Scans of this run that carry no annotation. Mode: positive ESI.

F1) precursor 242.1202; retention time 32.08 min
98.1225 / 7.6
142.0900 / 4.7
156.0933 / 7.7
169.0016 / 14.7
181.9713 / 100.0
182.9406 / 19.8
196.0980 / 9.7
199.0644 / 9.9
200.0728 / 11.0
206.1998 / 6.9
207.1688 / 8.9
214.1566 / 5.3
223.2270 / 10.3
224.1789 / 36.0
225.0720 / 17.9

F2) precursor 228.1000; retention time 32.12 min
88.0826 / 4.8
112.0479 / 5.1
128.1516 / 5.6
134.0849 / 6.1
137.0194 / 5.0
138.1805 / 4.1
140.1196 / 10.1
144.1691 / 7.3
151.0560 / 7.8
156.1360 / 5.5
166.1783 / 7.3
168.0221 / 46.7
169.0983 / 25.6
170.0162 / 59.1
171.0094 / 9.5
175.1078 / 7.5
180.1881 / 4.8
182.1652 / 25.6
183.1765 / 9.6
186.0812 / 24.8
186.9983 / 36.6
188.1853 / 6.1
193.1400 / 11.8
198.1645 / 4.8
199.0928 / 4.5
200.1145 / 6.9
209.9019 / 77.4
211.0482 / 100.0

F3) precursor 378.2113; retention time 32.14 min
97.0208 / 10.4
99.0401 / 16.2
101.0550 / 11.7
111.0299 / 21.8
114.9919 / 21.0
121.0639 / 9.6
126.9578 / 13.2
136.9317 / 12.9
141.0505 / 11.6
142.0460 / 10.9
181.1643 / 8.8
195.1627 / 11.4
240.9740 / 13.0
241.9863 / 11.0
246.2398 / 10.6
262.1062 / 11.4
264.1421 / 9.1
290.1508 / 24.8
317.3343 / 13.9
318.1524 / 28.5
319.1608 / 15.3
320.1833 / 14.4
335.2244 / 8.7
342.2739 / 15.2
343.1490 / 15.5
355.0847 / 13.6
360.2452 / 100.0
361.1469 / 42.5

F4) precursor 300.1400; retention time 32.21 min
82.9850 / 32.5
89.9353 / 13.5
106.0566 / 18.2
110.0952 / 18.5
114.0412 / 7.4
124.0909 / 6.7
137.0148 / 6.3
147.0318 / 3.6
152.0901 / 3.6
155.1039 / 24.5
158.9447 / 5.9
179.1229 / 6.7
191.1460 / 6.1
208.0916 / 10.5
218.0035 / 11.1
222.0576 / 15.2
240.1504 / 6.2
245.0849 / 19.8
258.9258 / 15.4
259.7847 / 11.3
269.1705 / 11.2
282.2276 / 72.2
283.1591 / 100.0

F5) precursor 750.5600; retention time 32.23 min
361.1758 / 12.8
388.3466 / 17.6
406.3464 / 17.8
428.5054 / 16.2
430.1719 / 15.0
505.7236 / 15.8
615.0386 / 31.7
619.6912 / 12.1
626.4397 / 16.3
632.4659 / 14.4
663.4048 / 26.2
664.3145 / 13.3
665.2520 / 45.4
671.5231 / 17.4
686.3617 / 15.9
689.4440 / 13.7
690.4351 / 36.9
691.4923 / 21.5
692.3028 / 93.5
693.1960 / 23.8
704.5290 / 21.2
705.9161 / 18.9
714.6129 / 20.9
715.4361 / 37.7
716.5358 / 13.4
731.5330 / 17.6
732.5436 / 100.0
733.5126 / 57.0

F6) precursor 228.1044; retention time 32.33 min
123.1295 / 23.0
124.0995 / 5.5
125.0860 / 4.2
143.0464 / 5.1
147.1796 / 5.8
150.1573 / 5.9
154.1116 / 5.1
155.1900 / 3.0
158.1246 / 8.1
167.9323 / 73.5
169.0587 / 18.5
170.0432 / 33.7
171.1115 / 6.9
175.0861 / 3.2
182.0666 / 15.0
192.1155 / 41.8
193.1641 / 13.5
200.0863 / 4.8
205.1230 / 9.9
209.2520 / 10.6
210.1979 / 100.0
211.1475 / 43.0
224.1752 / 4.3

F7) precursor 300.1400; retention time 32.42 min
99.0729 / 3.0
136.9773 / 7.7
168.1762 / 11.9
204.2083 / 12.1
210.2043 / 6.2
225.0821 / 3.4
227.2878 / 17.5
236.2822 / 23.4
238.1743 / 4.0
240.2092 / 4.6
258.1900 / 19.1
281.2514 / 3.6
282.1982 / 100.0
283.3015 / 79.3

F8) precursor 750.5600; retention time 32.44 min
265.1904 / 15.1
329.1694 / 13.8
357.1414 / 15.3
544.9468 / 16.0
576.4835 / 33.7
578.1597 / 14.7
586.2160 / 13.8
591.7266 / 13.9
614.1918 / 20.0
615.1125 / 17.3
618.6624 / 20.6
620.3632 / 18.7
626.5179 / 37.1
632.2600 / 17.7
662.5317 / 14.9
663.3570 / 24.7
665.2383 / 83.0
673.4431 / 17.1
688.5873 / 16.4
689.7042 / 19.1
690.4136 / 54.8
691.2827 / 25.4
692.2089 / 100.0
714.4287 / 28.1
715.5457 / 39.1
723.5994 / 13.1
732.2246 / 99.0
733.1910 / 95.5

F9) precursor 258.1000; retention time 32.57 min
126.9661 / 5.5
127.9950 / 4.1
147.0622 / 4.7
153.0685 / 8.7
164.0508 / 4.9
198.1593 / 13.6
212.2227 / 6.8
213.0036 / 9.2
215.0571 / 4.8
216.1425 / 13.6
218.1090 / 5.8
222.1995 / 6.9
229.1154 / 4.9
230.1346 / 5.2
240.0966 / 55.8
241.1014 / 100.0

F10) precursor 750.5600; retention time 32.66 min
269.2738 / 9.5
404.3149 / 8.4
417.1795 / 9.0
477.8877 / 8.4
546.5741 / 9.6
614.1619 / 23.1
615.1673 / 12.1
617.4263 / 9.9
620.3705 / 10.7
629.0563 / 10.3
629.8683 / 10.3
648.2341 / 8.2
661.5740 / 8.2
662.9301 / 11.7
663.5759 / 24.7
665.0568 / 29.1
689.8420 / 17.4
690.5005 / 22.1
691.3671 / 39.1
692.4759 / 75.0
705.2582 / 10.2
706.3569 / 13.5
714.3403 / 19.4
715.5788 / 11.1
720.5004 / 9.7
731.5878 / 24.6
732.5759 / 100.0
733.6157 / 36.7

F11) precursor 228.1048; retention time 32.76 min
81.0252 / 4.8
97.9899 / 7.4
100.1021 / 8.5
112.0962 / 6.6
129.0379 / 11.0
134.0155 / 6.5
138.0482 / 9.8
139.9251 / 10.1
141.1247 / 5.7
146.1310 / 10.3
151.9855 / 12.1
154.1704 / 6.2
158.0658 / 5.5
167.1527 / 4.3
167.9765 / 64.4
168.9373 / 27.4
170.0344 / 32.7
172.0685 / 3.7
182.1020 / 33.9
184.2027 / 5.4
185.9791 / 73.5
187.0103 / 69.6
188.0966 / 8.8
193.2332 / 11.2
196.1173 / 3.8
197.8674 / 6.8
210.0844 / 100.0
211.0917 / 67.3

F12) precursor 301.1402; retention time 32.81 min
102.0743 / 6.7
122.9428 / 13.6
170.9662 / 11.0
175.0110 / 11.7
183.1654 / 5.7
189.0773 / 11.5
196.9901 / 9.2
198.9420 / 10.7
207.0279 / 21.3
228.0187 / 7.8
240.2903 / 14.8
240.9280 / 18.6
242.0132 / 8.0
243.0067 / 16.5
245.0484 / 100.0
252.9188 / 16.0
255.1687 / 12.7
256.9360 / 6.2
259.1168 / 18.9
282.0922 / 21.2
283.0850 / 31.1

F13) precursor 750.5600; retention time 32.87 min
357.2548 / 9.8
444.3007 / 9.6
447.2954 / 9.4
466.2677 / 9.7
592.2844 / 11.2
614.2030 / 25.3
615.1281 / 13.8
626.4543 / 23.6
649.2209 / 11.0
658.1428 / 14.4
662.4624 / 15.8
663.4515 / 31.5
664.6172 / 19.6
665.4407 / 33.2
674.4064 / 13.9
676.4126 / 15.8
686.5222 / 9.8
689.5021 / 19.4
690.5200 / 30.0
691.5057 / 17.2
692.4153 / 100.0
693.3166 / 15.1
714.2247 / 13.1
715.4308 / 29.7
716.6345 / 10.5
731.6415 / 17.0
732.4860 / 72.9
733.5698 / 39.1

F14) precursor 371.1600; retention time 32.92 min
123.0414 / 26.8
128.9661 / 48.2
147.0737 / 40.9
158.9317 / 26.6
177.1540 / 21.4
195.1334 / 17.4
197.1044 / 33.6
209.1329 / 21.4
223.1663 / 30.8
238.9707 / 36.7
241.1055 / 28.7
244.2080 / 30.0
255.0669 / 50.6
259.1661 / 87.1
260.2717 / 19.1
281.1908 / 22.7
283.1314 / 53.7
286.1175 / 17.0
288.9514 / 87.1
297.1749 / 26.4
311.1607 / 25.7
312.0858 / 25.2
313.1929 / 29.9
329.2431 / 22.5
352.3927 / 30.7
353.1487 / 100.0
354.2546 / 26.2
355.1248 / 24.2

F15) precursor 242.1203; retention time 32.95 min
98.0208 / 12.5
109.0956 / 4.5
122.0924 / 3.1
125.0492 / 4.4
128.0865 / 3.1
140.1240 / 7.4
141.9849 / 3.3
143.1469 / 4.3
164.1776 / 3.1
168.0050 / 4.0
169.0796 / 15.2
181.9877 / 100.0
183.0849 / 16.7
184.0496 / 11.7
195.1233 / 5.7
196.1436 / 11.8
198.0739 / 6.0
199.9784 / 24.9
205.1271 / 3.9
206.1524 / 13.2
207.0794 / 6.6
214.1303 / 8.5
223.1587 / 7.7
224.2205 / 66.0
225.1198 / 33.4

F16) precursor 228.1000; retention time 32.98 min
97.1094 / 6.7
98.1019 / 7.1
105.9664 / 3.9
113.0734 / 6.9
122.1009 / 4.2
124.1628 / 17.5
133.9394 / 11.3
135.1002 / 12.6
137.1385 / 3.2
138.9959 / 3.5
164.0805 / 6.1
165.1350 / 5.1
168.0934 / 60.3
169.1145 / 41.2
170.0779 / 58.6
170.8981 / 4.0
182.2367 / 20.9
184.0220 / 5.3
187.2167 / 21.6
188.1875 / 4.5
192.2093 / 34.9
193.2422 / 40.6
199.1435 / 4.2
201.1487 / 7.5
210.1968 / 100.0
211.1489 / 70.7
222.0844 / 6.1

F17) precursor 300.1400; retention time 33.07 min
94.1044 / 19.3
130.0387 / 23.4
152.9554 / 16.0
163.9061 / 13.4
168.0569 / 30.4
177.0932 / 4.4
185.0123 / 9.5
190.1968 / 9.7
196.1930 / 5.6
211.9733 / 5.0
219.0224 / 6.5
225.0159 / 11.9
226.1240 / 9.1
228.0757 / 27.4
229.2616 / 8.4
239.9396 / 36.8
245.0653 / 12.4
254.1902 / 16.4
256.0289 / 14.8
258.1827 / 3.9
264.0907 / 10.6
282.1950 / 83.3
283.2018 / 100.0

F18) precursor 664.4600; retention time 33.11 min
395.2639 / 5.6
440.2060 / 3.9
495.2657 / 26.2
496.2686 / 61.8
551.3282 / 22.6
552.3319 / 100.0
607.3907 / 6.2
608.3947 / 58.3
629.5354 / 7.2
647.5463 / 16.2
664.4607 / 11.7

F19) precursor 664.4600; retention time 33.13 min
551.2871 / 4.6
552.2753 / 16.6
607.3480 / 14.1
608.3344 / 100.0
629.4637 / 14.3
646.4659 / 9.8
647.4052 / 9.8

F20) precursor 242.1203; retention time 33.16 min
98.0591 / 14.0
110.1037 / 3.9
123.1054 / 4.0
127.9493 / 4.5
138.0487 / 5.8
142.0148 / 4.6
158.0741 / 4.0
167.9059 / 3.1
169.1415 / 17.9
172.1180 / 3.1
181.9246 / 100.0
183.0314 / 23.1
184.0972 / 13.6
194.0128 / 3.6
196.1931 / 6.4
198.0141 / 3.9
200.0923 / 11.1
207.1895 / 3.2
223.2570 / 4.8
224.1419 / 60.0
225.0386 / 15.9

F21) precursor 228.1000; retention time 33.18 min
69.0114 / 3.4
97.0528 / 3.3
98.9368 / 3.7
100.1091 / 4.8
111.1180 / 4.3
112.1073 / 12.2
120.1268 / 3.3
123.0801 / 10.4
128.9724 / 4.9
133.9530 / 3.0
139.1759 / 6.6
147.1668 / 7.2
154.0432 / 4.9
155.1744 / 6.4
165.2129 / 4.0
167.8359 / 45.8
169.1467 / 46.1
170.1390 / 42.1
182.1110 / 3.8
185.9236 / 27.1
186.9831 / 41.4
187.9940 / 8.6
192.1361 / 60.4
193.1774 / 36.9
200.0592 / 4.8
210.0873 / 97.9
211.1670 / 100.0
225.2647 / 5.6

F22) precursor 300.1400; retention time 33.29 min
70.0047 / 33.6
114.0097 / 30.3
128.0638 / 12.6
138.9730 / 4.1
168.1137 / 16.9
171.0755 / 37.9
179.0648 / 13.7
196.1908 / 53.5
208.2031 / 27.3
225.9380 / 9.9
236.0752 / 58.2
237.3007 / 7.2
241.0267 / 56.6
246.8701 / 23.5
254.0665 / 36.6
256.0035 / 26.6
257.9871 / 52.3
259.1899 / 28.5
264.2452 / 24.0
282.1456 / 32.6
283.0717 / 100.0

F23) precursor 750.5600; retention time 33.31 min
343.0886 / 12.8
387.1768 / 15.3
393.2758 / 12.7
429.0127 / 12.7
472.2396 / 9.7
488.0239 / 11.7
493.3063 / 11.9
529.1857 / 10.8
562.4661 / 9.4
575.2692 / 12.2
613.6118 / 19.8
614.8120 / 37.8
618.4158 / 9.7
636.0773 / 12.0
646.6246 / 9.9
661.5756 / 13.0
663.2834 / 34.8
665.2334 / 27.3
675.7358 / 11.4
682.7877 / 11.0
690.4810 / 56.5
691.2319 / 11.4
692.2910 / 54.1
714.3298 / 15.5
715.4495 / 16.3
731.7360 / 20.7
732.5773 / 100.0
733.5527 / 41.6

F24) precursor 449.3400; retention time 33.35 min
123.0173 / 4.4
312.9789 / 5.4
319.2312 / 6.3
331.3156 / 5.5
333.3409 / 4.6
335.1208 / 6.3
337.2957 / 6.6
345.0062 / 5.6
347.2871 / 5.8
349.2161 / 7.2
361.1877 / 14.4
364.0832 / 5.7
367.0969 / 7.2
371.1843 / 4.6
375.1917 / 5.5
387.3597 / 6.0
389.2278 / 51.2
390.2405 / 12.3
391.2610 / 24.9
393.0084 / 4.9
403.2043 / 7.6
407.1421 / 7.6
413.2306 / 8.6
421.2089 / 4.6
431.2814 / 100.0
432.1853 / 23.6
433.1001 / 7.9
440.5114 / 8.8

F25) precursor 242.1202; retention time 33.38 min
98.0744 / 7.2
124.0820 / 7.3
158.0992 / 4.7
168.9914 / 21.5
182.0458 / 100.0
183.0014 / 14.2
184.1290 / 12.8
185.0540 / 4.8
196.1228 / 4.7
199.9880 / 15.3
205.1452 / 8.8
206.1472 / 4.7
212.1164 / 3.2
213.1694 / 3.7
214.1413 / 3.7
223.0994 / 4.5
224.1176 / 44.2
225.0880 / 30.1

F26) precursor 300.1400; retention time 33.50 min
80.9736 / 3.3
82.1051 / 5.7
96.0857 / 19.6
109.1298 / 18.3
118.9581 / 7.0
127.0976 / 7.4
127.9367 / 4.5
152.0188 / 7.5
168.2138 / 74.9
172.9866 / 5.5
186.0674 / 10.3
188.9647 / 7.3
198.0430 / 13.5
201.0110 / 4.6
212.1826 / 11.8
224.2497 / 16.4
240.0861 / 38.8
245.0724 / 56.3
255.1801 / 8.5
259.0090 / 17.7
264.1696 / 13.3
272.1956 / 21.3
282.2585 / 99.4
283.1914 / 100.0

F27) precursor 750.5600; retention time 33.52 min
365.2020 / 9.2
464.0710 / 8.3
504.2912 / 9.3
506.4160 / 9.4
546.4055 / 10.3
547.4042 / 8.4
614.5792 / 25.3
615.2260 / 11.4
626.4675 / 10.8
636.5651 / 10.0
662.7485 / 11.9
663.5522 / 24.5
664.6198 / 8.2
665.3287 / 24.8
687.7579 / 13.1
689.5349 / 14.0
690.4294 / 34.6
691.5677 / 16.3
692.3037 / 76.9
693.3488 / 13.9
704.5386 / 16.4
714.4789 / 29.4
715.5068 / 23.2
723.6176 / 11.6
731.9371 / 29.4
732.7593 / 44.1
733.6849 / 25.3
750.5618 / 100.0

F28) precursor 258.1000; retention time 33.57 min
138.1396 / 3.4
140.0729 / 4.2
153.1461 / 8.4
163.0816 / 3.4
168.0743 / 6.6
183.2312 / 4.2
184.0204 / 4.1
188.1385 / 4.1
189.9326 / 5.0
197.9710 / 4.8
199.1661 / 4.5
200.1226 / 4.1
212.9140 / 10.0
213.9845 / 7.2
214.9561 / 3.9
216.0908 / 9.2
218.1251 / 6.3
223.2395 / 10.5
240.2530 / 61.0
241.0986 / 100.0

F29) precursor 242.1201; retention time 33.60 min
98.1185 / 10.5
111.9902 / 3.2
156.1353 / 4.6
165.9557 / 8.8
169.1459 / 10.9
181.2193 / 11.8
181.9984 / 100.0
183.0998 / 26.6
184.2048 / 15.8
196.1635 / 8.3
199.1940 / 3.7
200.1261 / 11.3
213.1182 / 4.3
224.1023 / 54.2
225.0883 / 30.8

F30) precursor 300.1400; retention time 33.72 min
72.0973 / 12.6
80.8836 / 4.7
97.0112 / 9.1
114.1308 / 43.6
115.1012 / 14.8
120.9857 / 5.1
136.0130 / 34.3
137.0038 / 20.2
164.9876 / 12.4
178.0316 / 4.8
183.1358 / 19.4
210.1837 / 42.6
212.2099 / 5.7
216.0132 / 11.0
221.8735 / 5.5
226.2247 / 27.6
240.0605 / 6.6
256.1731 / 38.7
257.2575 / 6.9
265.0974 / 35.6
269.1611 / 6.8
272.0920 / 65.7
282.3475 / 100.0
283.1175 / 47.7

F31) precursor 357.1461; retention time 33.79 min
113.1187 / 17.8
137.0502 / 30.5
171.0520 / 9.9
183.0518 / 10.1
196.9541 / 32.7
209.1039 / 81.9
211.1319 / 10.6
223.0342 / 17.8
225.0828 / 31.5
244.1827 / 10.5
245.1519 / 10.4
255.2003 / 10.2
265.1042 / 40.8
269.1385 / 42.1
283.1127 / 69.3
296.9532 / 30.8
298.0195 / 11.4
299.1371 / 15.1
301.2136 / 12.2
311.1537 / 19.5
313.1089 / 14.8
315.1795 / 12.1
321.1610 / 11.9
323.1523 / 11.9
325.1302 / 12.5
338.1364 / 18.9
339.1155 / 100.0
340.0533 / 21.0

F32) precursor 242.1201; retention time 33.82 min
98.1019 / 6.2
128.1392 / 4.9
137.8517 / 3.6
142.0932 / 3.3
153.0156 / 4.6
169.0274 / 14.3
171.0974 / 4.1
182.0136 / 100.0
183.0739 / 23.6
183.9950 / 8.1
199.9335 / 8.4
204.9966 / 3.5
206.1520 / 8.3
214.0146 / 5.4
223.9134 / 52.4
225.0894 / 27.9

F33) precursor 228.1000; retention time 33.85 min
95.0667 / 3.7
97.1233 / 3.8
114.1061 / 5.3
125.0609 / 5.9
127.9433 / 9.8
135.0874 / 7.7
140.1454 / 11.2
141.0671 / 8.4
151.1708 / 6.0
165.0069 / 4.8
167.8890 / 100.0
169.1110 / 32.2
170.1470 / 27.1
171.0623 / 4.8
175.1465 / 16.5
180.2045 / 10.1
181.1125 / 4.8
182.1436 / 34.2
186.1544 / 24.4
186.8900 / 52.5
192.0438 / 43.6
193.1140 / 20.5
196.0975 / 9.4
200.0593 / 4.8
205.1342 / 13.4
209.1441 / 4.4
210.2657 / 97.2
211.0931 / 51.5

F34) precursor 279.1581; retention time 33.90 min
149.0232 / 100.0
279.1555 / 4.3

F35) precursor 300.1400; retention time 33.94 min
97.0100 / 7.0
102.1408 / 5.3
166.0061 / 10.8
167.9975 / 13.7
172.1112 / 6.2
240.2159 / 6.6
241.1683 / 3.1
245.0180 / 5.1
256.0963 / 20.9
265.1851 / 7.8
282.0338 / 7.6
283.2094 / 83.6
300.1394 / 100.0

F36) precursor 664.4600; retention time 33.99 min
395.2645 / 5.9
440.2047 / 3.8
495.2661 / 24.7
496.2689 / 59.3
551.3277 / 23.0
552.3322 / 100.0
607.3901 / 6.6
608.3948 / 56.6
629.5335 / 7.7
647.5469 / 14.6
664.4611 / 11.6

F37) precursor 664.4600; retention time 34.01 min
551.2399 / 5.7
552.3443 / 16.8
607.3845 / 15.7
608.3201 / 100.0
629.4799 / 14.0
646.4962 / 10.4
647.4792 / 10.3

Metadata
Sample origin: Homo sapiens
Mass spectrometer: LTQ Velos ETD
Sample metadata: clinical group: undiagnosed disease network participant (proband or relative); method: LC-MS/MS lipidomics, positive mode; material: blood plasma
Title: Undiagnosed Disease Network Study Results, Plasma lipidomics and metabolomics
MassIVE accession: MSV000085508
